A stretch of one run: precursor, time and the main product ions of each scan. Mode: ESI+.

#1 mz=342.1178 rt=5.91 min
- Dominant [50-100%]: 268.096
- Major [20-50%]: 269.101
- Minor [5-20%]: 145.034; 202.101; 212.108; 240.069; 276.091; 286.108; 294.102; 298.074; 314.085; 319.703; 328.105; 333.115; 334.095; 342.114
- Trace [0-5%]: 145.053; 213.107; 241.109; 242.009; 258.078; 285.096; 292.115; 329.106; 330.094; 333.211; 335.111; 340.045

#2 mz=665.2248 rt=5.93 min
- Dominant [50-100%]: 352.094
- Major [20-50%]: 353.097
- Minor [5-20%]: 268.093; 269.102; 336.120; 337.125; 338.138; 354.097
- Trace [0-5%]: 113.918; 149.028; 176.043; 180.155; 223.118; 285.091; 287.098; 314.937; 339.382; 342.123; 351.351; 353.157; 355.095; 355.791; 406.065; 415.079; 420.108; 463.760; 616.022; 638.354

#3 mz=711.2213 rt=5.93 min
- Dominant [50-100%]: 398.092; 416.101
- Major [20-50%]: 336.120; 399.095; 417.105
- Minor [5-20%]: 268.094; 314.138; 337.124; 370.059; 400.105; 418.104; 711.232
- Trace [0-5%]: 241.104; 281.090; 309.765; 310.084; 340.239; 367.190; 385.893; 396.075; 397.706; 401.213; 416.044; 416.230; 419.112; 419.371; 420.096; 688.230

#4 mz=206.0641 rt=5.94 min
- Dominant [50-100%]: 84.063; 143.079; 156.085; 184.112
- Major [20-50%]: 98.974; 154.059; 173.929; 182.094; 185.113; 185.146; 186.113; 197.116
- Minor [5-20%]: 182.113

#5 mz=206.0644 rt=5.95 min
- Dominant [50-100%]: 97.061; 184.113
- Major [20-50%]: 90.012; 105.067; 125.096; 128.931; 130.071; 149.010; 150.065; 154.066; 158.094; 172.088; 183.923; 185.114
- Minor [5-20%]: 137.136; 156.081; 158.074; 186.941

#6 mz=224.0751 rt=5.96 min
- Dominant [50-100%]: 184.112; 212.106
- Major [20-50%]: 81.960; 90.046; 97.964; 97.985; 107.049; 111.965; 112.988; 113.962; 114.966; 117.942; 134.991; 149.023; 155.072; 157.078; 180.077; 196.112; 201.051; 215.073
- Minor [5-20%]: 99.895; 155.047; 162.098; 163.036; 169.086; 185.108; 191.004; 207.048

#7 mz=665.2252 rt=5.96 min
- Dominant [50-100%]: 336.119; 352.093
- Minor [5-20%]: 217.957; 274.010; 280.181; 311.180; 318.091; 326.987; 327.077; 336.166; 337.124; 338.130; 350.915; 353.096; 354.093; 355.109; 357.142; 391.111; 398.164; 426.147; 446.030; 509.160; 564.853; 575.099; 591.068; 608.318; 608.609; 637.058

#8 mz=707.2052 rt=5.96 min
- Dominant [50-100%]: 336.121; 398.089; 416.104
- Major [20-50%]: 337.126
- Minor [5-20%]: 96.923; 141.087; 162.060; 200.066; 316.077; 317.092; 334.969; 338.118; 350.275; 355.289; 358.771; 399.097; 400.969; 410.062; 416.177; 428.063; 439.126; 448.169; 451.061; 505.216; 508.161; 526.074; 536.049; 622.991

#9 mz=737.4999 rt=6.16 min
- Dominant [50-100%]: 737.501
- Minor [5-20%]: 115.035; 115.957; 116.107; 140.068; 175.142; 184.077; 292.764; 330.137; 349.204; 366.177; 417.159; 424.897; 459.054; 462.994; 511.963; 527.813; 551.002; 581.337; 607.761; 620.956; 644.012; 644.052; 655.565; 693.136; 733.578; 734.531; 734.676

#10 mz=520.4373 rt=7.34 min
- Dominant [50-100%]: 242.283
- Major [20-50%]: 301.156
- Minor [5-20%]: 149.025; 150.024; 152.894; 154.928; 180.067; 191.122; 197.136; 202.138; 205.051; 240.965; 243.289; 319.962; 331.214; 359.031; 367.137; 376.910; 377.307; 383.351; 385.175; 386.014; 412.960; 429.243; 443.339; 444.336; 454.920; 463.298

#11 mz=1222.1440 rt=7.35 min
- Dominant [50-100%]: 301.143
- Minor [5-20%]: 137.887; 146.986; 186.832; 223.112; 257.227; 297.199; 299.121; 301.185; 302.145; 303.148; 305.206; 342.167; 529.230; 689.201; 851.155; 854.702; 860.879; 883.593; 930.017; 943.383; 944.009; 945.032; 966.381; 1006.019; 1051.044; 1181.836; 1184.639

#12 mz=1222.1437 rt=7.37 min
- Dominant [50-100%]: 301.141
- Minor [5-20%]: 230.962; 241.907; 301.180; 302.139; 303.136; 308.762; 370.129; 383.269; 608.918; 750.580; 805.053; 834.563; 900.662; 908.446; 945.148; 999.158; 1038.572; 1057.692; 1175.066
- Trace [0-5%]: 383.335; 391.973; 716.524; 846.926; 893.625; 944.030; 1033.556; 1040.770

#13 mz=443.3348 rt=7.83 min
- Dominant [50-100%]: 443.334
- Minor [5-20%]: 50.975; 110.102; 111.044; 139.073; 163.026; 276.004; 285.779; 303.891; 325.282; 355.041; 368.341; 377.033; 399.236

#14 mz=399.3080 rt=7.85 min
- Dominant [50-100%]: 399.304
- Minor [5-20%]: 123.116; 131.089; 137.094; 167.022; 184.079; 194.008; 196.110; 247.923; 257.153; 259.025; 265.268; 291.985; 293.213; 294.184; 296.288; 339.169; 340.202; 344.222; 345.237; 374.228; 379.325

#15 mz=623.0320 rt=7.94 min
- Dominant [50-100%]: 540.006; 623.032
- Major [20-50%]: 393.971; 475.994; 477.987; 558.015
- Minor [5-20%]: 245.930; 269.941; 287.941; 291.944; 311.949; 327.779; 331.960; 333.951; 349.962; 351.963; 354.938; 373.966; 395.968; 415.976; 455.986; 476.996; 478.977; 541.007; 559.019; 602.022; 619.718; 621.418

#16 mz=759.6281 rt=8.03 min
- Dominant [50-100%]: 184.072
- Minor [5-20%]: 120.999; 140.073; 176.069; 182.183; 185.075; 186.081; 239.234; 272.859; 311.257; 335.016; 364.904; 366.147; 376.798; 444.705; 446.232; 459.945; 486.073; 490.161; 524.316; 617.562; 633.381; 648.621; 660.598; 661.602; 666.651; 682.698; 759.638

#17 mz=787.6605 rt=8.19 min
- Dominant [50-100%]: 184.072
- Minor [5-20%]: 98.977; 124.084; 125.000; 131.000; 140.066; 146.984; 293.860; 294.678; 308.765; 311.124; 325.910; 328.322; 376.153; 414.277; 430.042; 510.170; 550.488; 551.506; 573.489; 606.997; 645.596; 687.641; 689.624; 690.644; 751.625; 752.624; 787.664

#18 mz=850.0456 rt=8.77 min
- Dominant [50-100%]: 184.074
- Major [20-50%]: 807.996
- Minor [5-20%]: 180.908; 185.087; 186.086; 191.004; 252.274; 271.102; 275.199; 303.894; 316.130; 342.259; 356.294; 366.143; 393.241; 450.905; 549.505; 661.619; 669.599; 701.439; 713.664; 718.611; 792.602; 806.785; 808.992; 809.989; 829.116; 847.678

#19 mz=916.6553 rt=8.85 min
- Dominant [50-100%]: 157.118; 164.927; 253.108; 258.142; 266.997; 319.191; 325.271; 350.163; 353.313; 437.216; 605.543; 629.320; 630.612; 633.996; 641.627; 657.393; 686.453; 687.000; 745.909; 749.889; 775.852; 789.996; 798.587; 834.660; 866.381; 879.072; 898.122; 916.665

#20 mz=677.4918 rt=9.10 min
- Dominant [50-100%]: 607.388; 663.454; 664.455
- Major [20-50%]: 117.092; 175.133; 233.171; 551.322
- Minor [5-20%]: 87.040; 107.032; 146.113; 147.119; 158.127; 176.138; 234.184; 244.169; 252.176; 265.259; 337.217; 406.341; 409.304; 470.018; 495.275; 551.387; 608.408; 664.557; 674.592; 675.219; 675.622

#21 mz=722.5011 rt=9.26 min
- Dominant [50-100%]: 184.073; 685.435
- Major [20-50%]: 495.264; 551.326; 579.531; 607.384; 686.433
- Minor [5-20%]: 81.072; 117.093; 133.088; 156.143; 184.889; 230.054; 239.231; 297.288; 302.814; 305.168; 342.774; 371.216; 382.324; 496.272; 509.403; 552.336; 608.381; 663.458; 664.458; 704.465; 720.590

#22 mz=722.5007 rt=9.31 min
- Dominant [50-100%]: 184.073; 685.434
- Major [20-50%]: 495.275; 551.328; 607.395
- Minor [5-20%]: 120.962; 146.986; 149.129; 162.998; 175.137; 185.076; 189.075; 218.915; 233.169; 296.921; 314.041; 336.116; 359.144; 496.253; 552.327; 579.533; 582.569; 643.512; 663.444; 664.451; 683.394; 685.526; 686.447

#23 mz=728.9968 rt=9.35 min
- Dominant [50-100%]: 685.435; 686.441
- Major [20-50%]: 687.438
- Minor [5-20%]: 115.073; 117.094; 175.127; 178.111; 184.073; 186.124; 215.147; 229.141; 233.173; 255.162; 291.212; 369.792; 371.254; 479.325; 591.534; 685.534; 686.536; 686.647; 688.447; 703.463; 711.998; 725.505; 726.498; 727.040; 729.004

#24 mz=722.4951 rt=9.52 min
- Dominant [50-100%]: 184.072; 685.430
- Major [20-50%]: 495.267; 551.330; 552.335; 607.388; 608.388; 663.457; 686.438
- Minor [5-20%]: 89.056; 117.086; 161.843; 175.131; 184.098; 185.073; 202.160; 219.165; 282.286; 341.013; 394.942; 424.110; 439.209; 457.237; 512.264; 578.530; 580.534; 600.276; 618.990

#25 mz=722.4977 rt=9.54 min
- Dominant [50-100%]: 685.436
- Major [20-50%]: 184.072; 552.334; 579.520; 607.393; 663.452
- Minor [5-20%]: 87.036; 96.918; 142.018; 195.137; 259.239; 265.265; 270.981; 282.275; 359.747; 387.198; 476.995; 489.497; 495.270; 511.028; 539.440; 551.329; 578.520; 608.391; 663.083; 664.466; 665.453; 720.614

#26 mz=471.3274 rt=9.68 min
- Dominant [50-100%]: 471.328
- Minor [5-20%]: 158.948; 184.069; 191.178; 197.069; 199.108; 210.951; 213.072; 232.981; 249.039; 266.173; 270.255; 278.132; 312.180; 339.082; 353.261; 354.817; 371.143; 408.793; 411.281; 413.263; 435.364; 455.463; 457.352; 463.007; 469.075; 469.290; 469.372

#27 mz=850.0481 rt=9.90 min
- Dominant [50-100%]: 808.000
- Major [20-50%]: 159.113; 184.070; 809.008; 850.041
- Minor [5-20%]: 86.095; 135.000; 158.122; 175.129; 215.161; 252.966; 268.839; 273.191; 302.061; 315.201; 361.030; 364.198; 381.302; 426.250; 435.306; 437.311; 637.741; 681.125; 792.558; 806.368; 808.130; 812.934; 831.533

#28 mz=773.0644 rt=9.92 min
- Dominant [50-100%]: 117.089; 175.131; 186.126; 215.142; 233.175
- Major [20-50%]: 157.104; 204.149; 247.119; 287.684; 349.261; 563.388
- Minor [5-20%]: 96.947; 102.099; 120.093; 133.083; 146.108; 156.098; 195.145; 201.076; 233.100; 243.157; 292.216; 331.232; 545.430; 660.587; 675.628; 737.526; 769.564

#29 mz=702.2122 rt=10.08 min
- Dominant [50-100%]: 223.064; 355.069
- Major [20-50%]: 184.067; 285.012; 299.059; 356.073; 371.100; 372.110; 429.087; 431.092
- Minor [5-20%]: 98.099; 167.053; 168.051; 225.044; 266.994; 281.050; 286.998; 297.081; 299.121; 300.067; 341.023; 357.070; 359.035; 360.026; 373.082; 430.086; 446.118; 700.636

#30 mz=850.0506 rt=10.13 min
- Dominant [50-100%]: 807.996
- Major [20-50%]: 808.989
- Minor [5-20%]: 145.084; 164.002; 184.074; 190.900; 191.147; 204.126; 206.888; 283.995; 284.812; 285.006; 358.262; 409.843; 556.957; 565.150; 605.567; 613.518; 657.026; 661.614; 670.587; 675.993; 686.640; 790.583; 794.618; 805.002; 846.651; 850.057

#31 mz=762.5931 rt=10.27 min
- Dominant [50-100%]: 184.072
- Major [20-50%]: 185.074
- Minor [5-20%]: 81.066; 87.042; 99.082; 101.069; 117.086; 123.120; 242.284; 265.262; 296.784; 302.953; 309.233; 314.277; 380.204; 445.283; 447.290; 494.346; 573.379; 575.132; 599.429; 620.560; 627.123; 650.457; 651.456; 662.634; 684.350; 718.564

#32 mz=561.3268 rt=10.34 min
- Dominant [50-100%]: 282.278; 310.309
- Major [20-50%]: 299.306; 559.380
- Minor [5-20%]: 159.118; 183.066; 190.104; 200.913; 249.224; 261.163; 280.301; 281.297; 282.191; 282.317; 283.277; 309.325; 326.991; 327.337; 327.389; 409.171; 444.323; 501.003; 513.219; 515.335; 516.314; 559.292; 559.512; 561.321

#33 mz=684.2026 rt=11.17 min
- Dominant [50-100%]: 239.095; 355.070; 359.028; 429.089
- Major [20-50%]: 149.044; 221.084; 225.043; 226.044; 240.095; 285.011; 299.061; 341.020; 356.068; 360.030; 361.027; 430.089; 431.086
- Minor [5-20%]: 147.066; 150.046; 167.055; 241.094; 266.998; 281.053; 286.013; 295.103; 300.062; 357.067; 475.003

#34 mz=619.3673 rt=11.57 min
- Dominant [50-100%]: 540.004; 619.366
- Major [20-50%]: 186.241; 229.954; 247.932; 248.973; 393.973; 413.980; 415.967; 477.992; 558.009; 573.194; 574.375
- Minor [5-20%]: 143.999; 255.165; 265.324; 290.009; 291.938; 293.009; 329.155; 350.997; 351.966; 463.174; 478.064; 573.330; 573.367; 576.979; 617.845

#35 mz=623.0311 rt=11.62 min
- Dominant [50-100%]: 393.970; 540.002; 623.030
- Major [20-50%]: 90.974; 205.108; 226.001; 247.930; 264.267; 269.804; 352.947; 416.948; 455.990; 457.979; 539.782; 541.002; 558.021; 559.011; 620.367; 620.971
- Minor [5-20%]: 117.095; 181.856; 208.969; 242.281; 300.815; 331.960; 414.972; 619.238; 621.367

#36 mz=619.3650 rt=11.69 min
- Dominant [50-100%]: 540.006; 619.363
- Major [20-50%]: 393.976; 455.991; 475.991; 558.012; 594.917
- Minor [5-20%]: 107.966; 117.095; 175.128; 184.887; 221.109; 245.170; 264.262; 283.257; 294.941; 310.938; 364.764; 401.686; 418.089; 478.972; 479.168; 482.966; 494.005; 533.624; 541.005; 541.038; 587.574

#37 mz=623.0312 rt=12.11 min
- Dominant [50-100%]: 540.005; 623.032
- Major [20-50%]: 241.060; 307.962; 413.980; 477.988; 558.018; 585.023; 620.363
- Minor [5-20%]: 87.042; 103.009; 216.926; 226.949; 232.919; 247.989; 287.950; 319.006; 325.390; 330.133; 331.970; 340.823; 349.962; 393.980; 411.968; 477.007; 540.999; 593.337; 619.471

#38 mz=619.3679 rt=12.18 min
- Dominant [50-100%]: 477.995; 540.009; 619.367
- Major [20-50%]: 158.963; 244.993; 351.966; 354.935; 393.969; 416.952; 455.971; 475.997; 478.984; 502.188; 558.021; 573.357; 600.404
- Minor [5-20%]: 135.001; 207.133; 248.973; 251.123; 290.933; 297.871; 367.152; 482.787; 486.323; 495.993; 509.246; 541.005

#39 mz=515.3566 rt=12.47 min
- Dominant [50-100%]: 515.355
- Minor [5-20%]: 135.148; 184.979; 185.880; 222.952; 228.260; 274.274; 277.294; 283.251; 286.990; 289.180; 309.157; 312.307; 336.802; 336.984; 354.813; 363.811; 377.315; 401.205; 412.245; 431.222; 432.970; 441.796; 449.290; 469.101; 513.362; 513.417; 513.505

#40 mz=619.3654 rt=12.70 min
- Dominant [50-100%]: 540.007; 619.365
- Major [20-50%]: 290.012; 329.967; 346.420; 351.966; 363.042; 374.009; 388.976; 393.973; 415.977; 416.951; 477.985; 544.549; 558.026; 599.878
- Minor [5-20%]: 82.027; 287.951; 289.934; 371.955; 410.987; 417.976; 437.245; 456.001; 515.328; 553.282; 559.010; 588.385

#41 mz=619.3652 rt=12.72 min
- Dominant [50-100%]: 540.015; 619.367
- Major [20-50%]: 184.965; 207.265; 250.937; 290.950; 291.934; 293.305; 331.943; 344.871; 372.983; 413.962; 421.306; 435.982; 446.181; 558.023; 617.434
- Minor [5-20%]: 100.114; 148.935; 176.037; 225.037; 319.013; 351.004; 455.985; 478.081; 484.842; 563.625; 574.498

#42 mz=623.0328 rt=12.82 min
- Dominant [50-100%]: 540.009; 558.017; 623.035
- Major [20-50%]: 103.005; 135.003; 252.265; 305.880; 306.043; 331.951; 477.992; 541.018; 619.363; 620.367
- Minor [5-20%]: 84.107; 107.976; 123.938; 208.963; 216.926; 269.994; 308.015; 311.324; 353.945; 429.033; 457.012; 475.299; 563.427; 603.710; 620.411

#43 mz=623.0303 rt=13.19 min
- Dominant [50-100%]: 540.005
- Major [20-50%]: 144.080; 158.966; 208.906; 216.916; 226.950; 265.948; 352.901; 353.962; 396.005; 416.948; 477.998; 541.011; 558.017; 623.028
- Minor [5-20%]: 175.010; 268.301; 275.895; 290.005; 307.945; 331.954; 340.368; 394.981; 413.984; 418.980; 455.970; 581.198; 621.411

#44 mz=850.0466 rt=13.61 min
- Dominant [50-100%]: 808.000
- Major [20-50%]: 809.001
- Minor [5-20%]: 229.104; 230.892; 250.940; 262.926; 270.945; 289.930; 352.992; 370.943; 379.011; 442.146; 633.250; 647.228; 651.737; 672.235; 685.718; 693.993; 695.434; 696.729; 716.343; 725.608; 732.914; 752.492; 754.440; 764.619; 808.485; 809.084

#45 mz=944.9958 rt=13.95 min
- Dominant [50-100%]: 944.997
- Major [20-50%]: 115.036; 365.948; 413.347; 512.885; 514.741; 527.972; 562.804; 573.688; 590.739; 622.700; 635.523; 643.990; 664.762; 665.654; 665.834; 679.263; 712.145; 731.639; 772.682; 778.195; 798.657; 800.714; 804.003; 804.702; 807.586; 826.993; 921.988

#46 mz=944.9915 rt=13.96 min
- Dominant [50-100%]: 944.993
- Major [20-50%]: 225.108; 611.721; 617.339; 624.278; 776.843
- Minor [5-20%]: 263.162; 296.900; 364.911; 376.959; 439.154; 520.340; 619.821; 623.022; 644.029; 664.701; 682.733; 706.666; 713.817; 735.732; 739.981; 743.674; 773.617; 834.757; 861.776; 870.616; 885.075; 922.030

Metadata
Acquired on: maXis
Preparation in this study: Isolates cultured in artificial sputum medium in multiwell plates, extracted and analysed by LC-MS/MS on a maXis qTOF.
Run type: pooled QC
Title: CF Strains ASM Media
